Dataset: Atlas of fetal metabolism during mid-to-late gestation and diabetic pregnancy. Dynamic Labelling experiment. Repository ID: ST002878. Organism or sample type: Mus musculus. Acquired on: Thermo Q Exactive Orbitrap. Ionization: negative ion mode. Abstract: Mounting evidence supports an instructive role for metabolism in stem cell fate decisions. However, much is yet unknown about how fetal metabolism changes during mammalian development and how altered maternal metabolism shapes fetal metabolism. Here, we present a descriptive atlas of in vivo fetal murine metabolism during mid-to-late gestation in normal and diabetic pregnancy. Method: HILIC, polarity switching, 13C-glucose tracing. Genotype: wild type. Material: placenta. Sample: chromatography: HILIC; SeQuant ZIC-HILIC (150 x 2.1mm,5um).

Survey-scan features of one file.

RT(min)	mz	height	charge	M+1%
22.41	430.859	3.0e4	-	-
22.41	447.995	2.7e4	-	-
22.41	166.060	2.1e4	-	-
22.41	288.070	1.9e4	-	-
22.41	366.046	1.3e4	-	-
22.41	334.884	1.3e4	-	-
22.41	180.032	1.1e4	-	-
22.41	153.029	1.0e4	-	-
22.41	409.897	8.8e3	-	-
22.41	314.910	8.7e3	-	-
22.41	389.890	8.6e3	-	-
22.46	154.971	1.1e5	-	-
22.46	370.892	4.8e4	1	18
22.46	488.862	4.0e4	-	-
22.46	110.071	2.0e4	-	-
22.46	96.996	1.3e4	-	-
22.46	568.836	9.6e3	-	-
22.51	410.885	2.9e4	-	-
22.51	354.902	2.3e4	-	-
22.51	152.045	1.8e4	-	-
22.51	388.029	1.3e4	-	-
22.51	192.915	1.2e4	-	-
22.57	254.931	4.1e4	-	-
22.57	662.827	1.5e4	-	-
22.57	380.874	1.2e4	-	-
22.62	315.884	5.4e4	-	-
22.62	97.028	9.2e3	-	-
22.68	272.929	1.5e4	-	-
22.68	172.981	9.6e3	-	-
22.68	465.811	9.1e3	-	-
22.73	126.029	1.2e4	-	-
22.73	131.070	1.0e4	-	-
22.79	547.953	2.1e4	-	-
22.90	125.034	4.9e4	-	-
22.90	268.924	4.5e4	-	-
22.90	166.060	3.4e4	-	-
22.90	121.039	3.4e4	-	-
22.90	95.024	3.1e4	-	-
22.90	113.034	3.1e4	-	-
22.90	92.024	2.9e4	-	-
